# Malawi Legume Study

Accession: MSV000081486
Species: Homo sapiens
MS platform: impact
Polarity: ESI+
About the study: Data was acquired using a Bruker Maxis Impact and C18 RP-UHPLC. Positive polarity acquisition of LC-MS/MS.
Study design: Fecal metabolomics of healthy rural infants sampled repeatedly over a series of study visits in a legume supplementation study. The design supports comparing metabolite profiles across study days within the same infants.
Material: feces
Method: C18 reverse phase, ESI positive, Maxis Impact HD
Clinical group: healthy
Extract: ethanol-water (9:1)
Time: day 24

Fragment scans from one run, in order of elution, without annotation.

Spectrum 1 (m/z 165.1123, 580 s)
81.0392 <3.14>
83.0607 <3.57>
84.0470 <4.00>
85.0397 <8.72>
107.0634 <12.57>
110.0037 <5.14>
124.0461 <3.71>
124.0873 <100.00>
125.0789 <9.72>
131.0686 <3.00>
147.0563 <3.86>
148.0867 <17.00>
149.0632 <3.14>
155.9510 <5.00>
163.1199 <4.00>
165.1114 <67.43>

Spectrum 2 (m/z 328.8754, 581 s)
87.0431 <5.14>
90.9765 <100.00>
123.0482 <7.84>
124.0826 <10.00>
125.0710 <8.11>
136.0381 <5.40>
137.0600 <7.84>
158.9618 <27.83>
166.1179 <5.94>
177.0814 <7.30>
179.0706 <7.30>
190.9007 <6.49>
190.9528 <8.11>
191.0123 <11.35>
195.9551 <5.14>
207.1263 <20.28>
208.9803 <5.94>
213.0193 <6.22>
239.0900 <12.71>
243.0671 <4.86>
262.0745 <5.68>
301.1325 <5.40>

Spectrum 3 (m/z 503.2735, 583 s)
80.9485 <32.87>
90.9765 <38.56>
101.0721 <35.71>
162.9966 <57.14>
164.0009 <31.42>
171.0727 <34.29>
184.8869 <42.86>
227.9339 <52.85>
318.9214 <45.70>
358.0728 <37.14>
368.9886 <32.87>
388.8396 <35.71>
399.2384 <45.70>
411.9714 <32.87>
433.1459 <38.56>
457.2445 <34.29>
457.2722 <44.28>
484.0873 <34.29>
501.0559 <42.86>
501.2683 <64.29>
501.3040 <40.01>
501.3788 <100.00>

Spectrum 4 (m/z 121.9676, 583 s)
82.0638 <7.84>
121.9653 <100.00>

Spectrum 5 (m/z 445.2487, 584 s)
87.0452 <7.92>
93.0288 <7.59>
195.9734 <12.88>
196.9415 <7.92>
200.9464 <7.92>
226.9664 <7.59>
237.1070 <9.24>
237.1505 <8.92>
311.0087 <8.92>
315.0940 <17.16>
329.1778 <11.55>
331.9420 <17.16>
371.9421 <9.24>
374.9403 <7.59>
377.0170 <8.25>
385.1747 <8.25>
389.1143 <9.57>
399.1839 <7.92>
399.2342 <8.92>
399.8839 <7.92>
400.9920 <8.92>
443.3347 <100.00>

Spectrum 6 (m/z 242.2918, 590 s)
87.9763 <49.04>
89.0591 <50.99>
90.9783 <35.31>
107.9654 <76.50>
113.0571 <47.06>
133.9719 <45.11>
157.0064 <54.92>
163.0974 <37.26>
184.8918 <33.33>
195.9642 <100.00>
201.0996 <50.99>
208.0951 <43.14>

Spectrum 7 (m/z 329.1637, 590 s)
90.9755 <64.84>
123.0436 <6.71>
137.0367 <7.99>
158.9601 <9.58>
162.9837 <8.62>
165.1161 <7.03>
172.0214 <7.67>
173.9893 <7.03>
181.0496 <6.07>
183.0272 <8.62>
191.0180 <5.43>
197.0039 <5.11>
197.0787 <14.38>
207.0975 <8.95>
207.1252 <23.00>
208.1301 <8.62>
263.8922 <6.39>
263.9572 <8.95>
283.1530 <8.31>
290.1727 <7.99>
327.0822 <7.03>
329.1615 <100.00>

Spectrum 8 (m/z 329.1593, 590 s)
90.9747 <46.04>
97.0624 <7.93>
105.0006 <5.07>
125.0167 <5.51>
127.1697 <5.95>
148.0786 <6.17>
158.9668 <5.29>
158.9840 <5.29>
191.0163 <5.73>
251.1581 <8.15>
255.1128 <6.61>
255.1517 <5.51>
261.0731 <7.05>
262.9693 <5.07>
270.1498 <7.71>
283.2797 <5.07>
286.9525 <6.39>
295.1545 <12.34>
327.0189 <5.95>
327.0970 <6.61>
327.1766 <5.95>
329.1574 <100.00>

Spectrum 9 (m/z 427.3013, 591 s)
81.0706 <5.61>
87.9785 <4.99>
90.9768 <34.30>
104.0072 <6.24>
149.0551 <4.57>
158.9456 <4.78>
158.9621 <8.31>
181.0845 <5.20>
191.9064 <4.99>
195.1021 <8.53>
216.9922 <4.99>
220.9228 <4.78>
226.9500 <18.30>
252.8904 <7.28>
255.1121 <6.03>
293.1403 <5.40>
295.8934 <5.40>
312.1938 <6.24>
325.1207 <4.78>
424.4292 <4.78>
425.3084 <5.20>
427.3030 <100.00>

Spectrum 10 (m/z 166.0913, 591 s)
80.9432 <2.46>
83.0614 <2.74>
84.0401 <2.64>
85.0372 <2.10>
107.0594 <2.55>
122.0944 <2.19>
123.0756 <2.01>
123.0921 <3.19>
124.0473 <2.28>
124.0869 <100.00>
125.0803 <12.04>
148.0879 <22.33>
150.0911 <1.73>
151.0092 <2.55>
163.9301 <1.91>

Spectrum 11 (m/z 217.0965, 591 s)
80.9476 <100.00>
82.9503 <32.17>
90.9737 <34.80>
95.0516 <23.48>
113.0115 <18.27>
123.0797 <14.79>
133.0791 <18.27>
134.0695 <20.87>
148.0842 <23.48>
161.1094 <17.40>
162.1176 <14.79>
173.1092 <20.87>
176.1000 <25.22>
177.1047 <18.27>

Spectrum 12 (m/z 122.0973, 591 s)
81.0443 <29.20>
104.0483 <21.24>
105.0704 <19.47>
122.0944 <100.00>

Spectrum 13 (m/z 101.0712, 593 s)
83.0790 <2.88>
101.0701 <100.00>

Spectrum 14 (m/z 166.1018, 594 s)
82.0436 <2.45>
84.0427 <4.37>
105.0690 <2.45>
107.0591 <9.87>
123.0799 <1.83>
124.0862 <100.00>
125.0703 <18.26>
125.1097 <2.36>
126.0008 <1.48>
126.0847 <1.57>
126.9797 <2.10>
136.1020 <1.57>
147.0985 <2.62>
148.0866 <11.35>
149.0833 <2.01>
151.0045 <2.36>

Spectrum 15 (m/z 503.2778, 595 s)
84.9075 <5.90>
90.9754 <9.05>
105.0097 <4.84>
123.0412 <10.74>
172.0927 <5.26>
177.0838 <5.05>
181.0848 <5.05>
210.0830 <5.69>
216.9324 <5.26>
223.0710 <6.11>
226.9635 <5.90>
299.9700 <5.69>
371.1683 <6.11>
432.1616 <5.26>
457.2653 <11.37>
462.9925 <5.26>
464.6808 <5.69>
465.8125 <7.16>
501.2599 <6.52>
501.3214 <17.69>
501.3833 <9.89>
503.2850 <100.00>

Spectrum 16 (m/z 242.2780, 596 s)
87.9744 <72.03>
90.9778 <34.01>
107.9676 <100.00>
114.0301 <52.02>
123.1124 <44.02>
164.0818 <42.00>
166.0793 <60.02>
171.0934 <44.02>
173.9940 <88.04>
175.9608 <62.00>
183.0880 <42.00>
184.0965 <64.03>
195.9766 <36.01>
199.1289 <70.01>
228.1319 <60.02>

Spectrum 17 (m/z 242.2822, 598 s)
90.9769 <10.82>
107.9461 <6.49>
107.9598 <6.25>
156.8987 <5.53>
173.9851 <9.61>
174.0206 <5.77>
175.9523 <6.01>
195.9685 <16.59>
203.1214 <6.97>
213.9329 <4.09>
213.9815 <6.49>
238.1539 <8.17>
242.2861 <100.00>

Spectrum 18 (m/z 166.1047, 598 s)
83.0591 <2.09>
84.0451 <7.68>
107.0594 <2.44>
107.9675 <2.79>
108.0421 <1.92>
123.0816 <4.97>
124.0866 <100.00>
125.0707 <12.22>
127.0576 <2.09>
148.0652 <2.71>
148.0832 <2.36>
149.0849 <2.36>

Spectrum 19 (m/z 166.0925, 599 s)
82.0246 <3.09>
83.0632 <5.12>
84.0427 <4.74>
105.0714 <1.84>
107.0599 <4.83>
122.0809 <2.03>
124.0862 <100.00>
125.0775 <11.99>
148.0884 <4.25>
149.0815 <1.74>

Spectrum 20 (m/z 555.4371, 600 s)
124.0846 <8.54>
133.0893 <10.47>
158.9628 <11.57>
191.0143 <13.22>
216.9288 <11.30>
225.0315 <9.09>
235.9676 <9.92>
249.1165 <7.99>
273.1822 <21.48>
302.2082 <8.54>
327.2287 <31.40>
337.1276 <8.81>
339.0880 <7.99>
351.9635 <9.92>
355.0845 <8.81>
407.1523 <9.64>
552.5197 <8.81>
552.6066 <8.54>
552.6423 <12.67>
553.3464 <84.57>
553.8559 <10.47>
555.4329 <100.00>

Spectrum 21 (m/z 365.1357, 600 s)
90.9750 <54.00>
91.9816 <7.21>
125.0172 <5.47>
126.0247 <6.71>
158.9395 <6.22>
158.9656 <26.37>
162.9961 <8.70>
170.0318 <5.22>
184.8905 <5.22>
224.1218 <7.21>
226.8741 <6.22>
226.9185 <5.72>
226.9532 <63.92>
227.1761 <5.22>
229.0956 <5.22>
249.1090 <5.72>
307.1830 <5.97>
308.9928 <6.96>
321.1318 <6.71>
348.1881 <5.22>
363.1794 <9.70>
365.1358 <100.00>

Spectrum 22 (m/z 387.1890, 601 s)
87.9780 <23.74>
104.9971 <17.27>
109.0603 <31.67>
126.0284 <23.03>
148.0124 <33.10>
152.0100 <20.15>
169.0294 <50.36>
181.0784 <28.05>
184.8920 <23.03>
191.0150 <50.36>
195.9691 <17.99>
216.9312 <19.42>
238.0196 <20.87>
238.9807 <17.99>
254.0546 <21.59>
284.8957 <20.87>
286.9988 <20.87>
341.1910 <42.46>
342.1823 <17.27>
343.0911 <20.87>
385.1855 <51.80>
385.2628 <100.00>

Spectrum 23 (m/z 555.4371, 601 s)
87.0423 <14.93>
148.0099 <8.10>
152.0098 <11.94>
158.9613 <9.17>
190.0206 <6.61>
212.9936 <6.82>
226.9467 <13.22>
260.9516 <7.46>
261.1717 <9.81>
273.1807 <23.45>
274.1901 <7.89>
327.2289 <27.29>
328.2263 <18.13>
352.8954 <8.31>
475.9290 <6.82>
552.3688 <9.17>
552.6343 <8.31>
553.2720 <7.46>
553.2980 <10.02>
553.3488 <41.80>
553.8452 <9.81>
555.4349 <100.00>

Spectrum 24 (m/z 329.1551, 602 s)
75.0248 <5.57>
90.9718 <7.24>
120.0522 <5.57>
122.0182 <6.13>
126.0929 <6.68>
158.9610 <13.65>
161.0999 <8.91>
170.0285 <5.29>
184.9785 <6.68>
189.1087 <6.41>
195.9715 <7.52>
215.9985 <5.29>
226.9953 <6.68>
255.1195 <9.19>
261.0739 <6.41>
263.9533 <5.57>
271.1086 <6.68>
283.1474 <12.54>
287.0839 <7.80>
299.1562 <7.24>
327.2130 <5.85>
329.1577 <100.00>

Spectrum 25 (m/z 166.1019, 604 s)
79.0515 <2.06>
80.9458 <2.43>
82.0269 <1.96>
83.0598 <2.06>
84.0444 <6.45>
85.0391 <2.34>
123.0865 <2.99>
124.0865 <100.00>
125.0674 <8.52>
125.0865 <17.22>
126.1143 <1.78>
127.0182 <2.06>
148.0850 <5.43>
149.0818 <4.77>

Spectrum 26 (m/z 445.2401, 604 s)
90.9733 <12.99>
104.0054 <8.09>
106.9498 <6.13>
116.9928 <9.80>
195.9679 <21.57>
216.9405 <8.83>
226.9470 <12.26>
233.0261 <9.07>
236.1441 <7.35>
236.8492 <9.31>
241.0675 <6.86>
263.0862 <7.84>
263.9667 <6.86>
331.9440 <14.71>
379.1813 <7.35>
399.2290 <16.66>
399.9464 <7.84>
400.2358 <11.03>
442.2544 <7.35>
443.2296 <8.09>
443.3335 <44.12>
445.2380 <100.00>

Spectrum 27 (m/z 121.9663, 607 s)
79.0523 <14.15>
82.0639 <14.64>
95.0581 <9.27>
121.9658 <100.00>

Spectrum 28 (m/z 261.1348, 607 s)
90.9766 <59.55>
105.0044 <34.03>
126.0257 <80.86>
148.0868 <53.20>
180.0997 <63.83>
180.1380 <68.06>
189.0913 <72.34>
195.0381 <48.94>
202.0737 <63.83>
202.1293 <100.00>
203.1361 <46.80>
220.1114 <44.69>
240.9396 <57.43>
244.0942 <44.69>

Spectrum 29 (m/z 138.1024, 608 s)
120.0425 <7.48>
121.0610 <5.44>
122.0810 <8.84>
138.1006 <100.00>

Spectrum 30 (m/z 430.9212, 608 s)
90.9759 <43.33>
123.0809 <4.38>
158.9440 <5.03>
158.9658 <26.90>
169.0336 <5.69>
176.9787 <6.35>
184.8912 <7.88>
213.0435 <4.81>
226.9518 <100.00>
227.2176 <4.60>
227.9608 <6.35>
235.0343 <6.13>
259.0041 <5.47>
259.1234 <4.81>
295.9032 <7.00>
311.2980 <4.60>
317.8637 <7.66>
373.2186 <5.25>
428.3073 <23.85>
429.1670 <5.47>
429.2791 <57.32>
429.3341 <10.28>

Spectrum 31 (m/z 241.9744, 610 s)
85.0984 <29.84>
90.9779 <89.53>
106.9501 <100.00>
107.9654 <70.18>
124.0850 <50.88>
158.0999 <43.89>
168.1019 <38.61>
172.9784 <52.64>
173.0197 <42.11>
173.9927 <43.89>
175.9478 <49.12>
186.1811 <56.16>
195.9691 <94.72>
213.9801 <38.61>
215.1223 <56.16>

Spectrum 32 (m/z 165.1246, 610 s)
83.0602 <8.72>
84.0386 <4.67>
107.0606 <18.66>
123.0884 <8.52>
124.0863 <100.00>
125.0769 <16.03>
137.1201 <5.68>
148.0897 <22.72>
149.0928 <5.07>
149.1123 <4.67>
150.1006 <5.27>
162.0919 <3.65>

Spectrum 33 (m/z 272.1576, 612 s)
100.0828 <13.50>
124.0878 <6.43>
135.0023 <7.71>
148.0901 <11.25>
187.1058 <8.36>
225.9573 <6.11>
229.7854 <6.11>
230.1413 <100.00>
231.1257 <23.79>
232.0692 <8.04>
232.1700 <8.36>
233.1688 <6.75>
244.1455 <16.08>
270.2771 <10.61>
270.3154 <6.11>

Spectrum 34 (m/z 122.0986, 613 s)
101.9438 <9.88>
107.9950 <12.27>
122.0965 <100.00>

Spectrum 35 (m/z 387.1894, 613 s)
123.0341 <32.18>
126.0283 <31.03>
137.0560 <26.43>
151.1236 <45.98>
152.0012 <29.88>
169.0363 <60.93>
189.0889 <32.18>
213.0038 <24.13>
243.0677 <24.13>
252.8854 <26.43>
268.9294 <25.28>
272.0988 <24.13>
293.2732 <25.28>
325.1955 <27.57>
340.2259 <29.88>
341.0317 <37.92>
341.1954 <55.14>
372.2276 <34.49>
385.1942 <51.71>
385.2136 <100.00>
385.2671 <96.52>
385.3020 <52.87>

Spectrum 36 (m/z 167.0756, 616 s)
82.0217 <1.15>
108.0784 <1.52>
109.0755 <1.52>
110.0721 <1.52>
121.0887 <2.31>
124.0869 <100.00>
125.0675 <6.71>
125.0867 <8.01>
126.0641 <1.95>
126.0863 <3.75>
126.1086 <2.17>
126.1313 <1.52>
148.0859 <1.15>
149.0868 <2.96>
151.0130 <2.38>

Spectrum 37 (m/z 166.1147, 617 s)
84.0448 <2.34>
85.0266 <3.00>
89.1165 <2.34>
107.0587 <6.12>
121.0756 <2.78>
124.0869 <100.00>
125.0773 <11.90>
148.0658 <2.45>
148.0856 <1.78>
149.0702 <3.78>
151.0127 <5.90>

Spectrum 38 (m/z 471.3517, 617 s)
101.0693 <71.62>
105.0070 <35.81>
151.0109 <44.76>
158.9608 <58.18>
165.0122 <53.71>
170.0329 <37.31>
223.0977 <40.30>
233.0249 <100.00>
234.0238 <62.69>
235.9606 <38.79>
238.0793 <56.72>
258.8311 <41.78>
259.0043 <65.65>
294.9951 <35.81>
295.8963 <76.08>
330.1596 <35.81>
332.9842 <37.31>
338.1079 <44.76>
347.2466 <53.71>
468.3017 <49.25>
469.1847 <35.81>
469.2484 <100.00>

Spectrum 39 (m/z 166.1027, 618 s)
78.9386 <2.86>
82.0264 <1.77>
83.0588 <1.77>
84.0437 <7.91>
107.0632 <2.02>
120.0784 <2.10>
121.0711 <1.43>
123.0901 <4.55>
124.0861 <100.00>
125.0458 <1.68>
125.0866 <9.34>
133.0653 <1.60>
148.0889 <3.37>
149.0694 <2.19>
149.0901 <1.60>
151.0133 <3.70>

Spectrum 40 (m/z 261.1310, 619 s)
87.9748 <4.43>
90.9640 <5.59>
123.0150 <6.52>
126.0258 <18.65>
147.0939 <4.66>
148.0119 <10.02>
149.0206 <5.83>
172.9939 <6.76>
184.0560 <5.36>
192.0902 <4.20>
258.3103 <3.96>
259.2078 <5.83>
261.1317 <100.00>

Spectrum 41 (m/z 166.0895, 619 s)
81.0432 <5.73>
84.0420 <5.01>
85.0368 <2.25>
123.0931 <4.09>
124.0866 <100.00>
125.0825 <13.59>
125.1153 <2.96>
126.0725 <2.56>
133.0363 <2.76>
148.0874 <7.77>
149.0892 <2.66>
150.0709 <6.95>

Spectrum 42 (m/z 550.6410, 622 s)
80.9465 <34.76>
120.9877 <39.11>
138.0629 <34.76>
175.1315 <40.58>
181.0836 <84.03>
195.1221 <39.11>
200.1152 <43.48>
231.0737 <37.67>
235.9603 <34.76>
276.9486 <47.83>
277.1672 <44.92>
291.1225 <34.76>
298.3481 <100.00>
321.1771 <34.76>
324.0853 <50.71>
358.9687 <44.92>
413.1849 <39.11>
436.9344 <43.48>
481.2855 <37.67>
493.0669 <42.02>
495.2931 <53.61>
547.3758 <43.48>

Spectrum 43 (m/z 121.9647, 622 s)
83.0569 <11.37>
121.9645 <100.00>

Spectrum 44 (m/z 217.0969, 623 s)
80.9468 <100.00>
90.9759 <84.53>
102.0547 <23.58>
120.0800 <18.70>
124.0886 <17.88>
134.0713 <68.29>
175.0809 <14.63>
177.0260 <13.82>
192.9849 <18.70>

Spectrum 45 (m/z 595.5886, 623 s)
158.9625 <27.86>
170.0310 <13.00>
191.0283 <14.55>
195.9718 <30.03>
226.9566 <35.30>
235.9612 <33.74>
258.8983 <13.00>
263.9558 <12.38>
300.9529 <30.96>
320.2589 <10.22>
331.9500 <17.03>
368.9592 <32.52>
386.9685 <12.38>
399.9318 <10.53>
436.9352 <14.55>
455.9366 <11.46>
485.9890 <12.07>
503.9126 <10.53>
504.8669 <10.53>
504.9304 <100.00>
593.4016 <12.38>
595.5930 <17.96>

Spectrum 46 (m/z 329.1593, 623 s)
90.9749 <17.31>
123.0084 <7.69>
124.0856 <8.97>
148.0842 <5.45>
158.9647 <7.69>
165.1156 <8.01>
168.8110 <12.18>
177.0900 <7.37>
193.0132 <6.73>
195.9715 <8.01>
197.1124 <6.09>
207.1238 <21.79>
240.9775 <8.65>
255.1216 <5.45>
267.1594 <8.01>
271.1194 <6.73>
280.0671 <5.77>
283.1577 <5.45>
312.1246 <5.45>
327.1790 <8.65>
327.2372 <5.45>
329.1558 <100.00>

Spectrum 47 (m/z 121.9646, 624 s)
92.4991 <6.83>
117.9376 <6.83>
121.9656 <100.00>

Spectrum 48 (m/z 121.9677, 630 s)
84.0514 <6.31>
121.9666 <100.00>

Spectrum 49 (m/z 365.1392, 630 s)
90.9759 <78.27>
137.0584 <9.03>
158.9643 <71.24>
160.1101 <9.36>
170.0358 <8.70>
183.0695 <12.04>
191.0137 <9.70>
191.0714 <8.03>
226.9235 <9.70>
226.9483 <71.92>
227.0211 <11.71>
227.9588 <19.73>
229.0475 <7.69>
230.9863 <11.37>
263.9454 <8.03>
264.1981 <9.70>
278.1830 <12.71>
296.9799 <8.03>
297.1664 <10.03>
363.1696 <8.70>
363.2002 <11.71>
365.1346 <100.00>
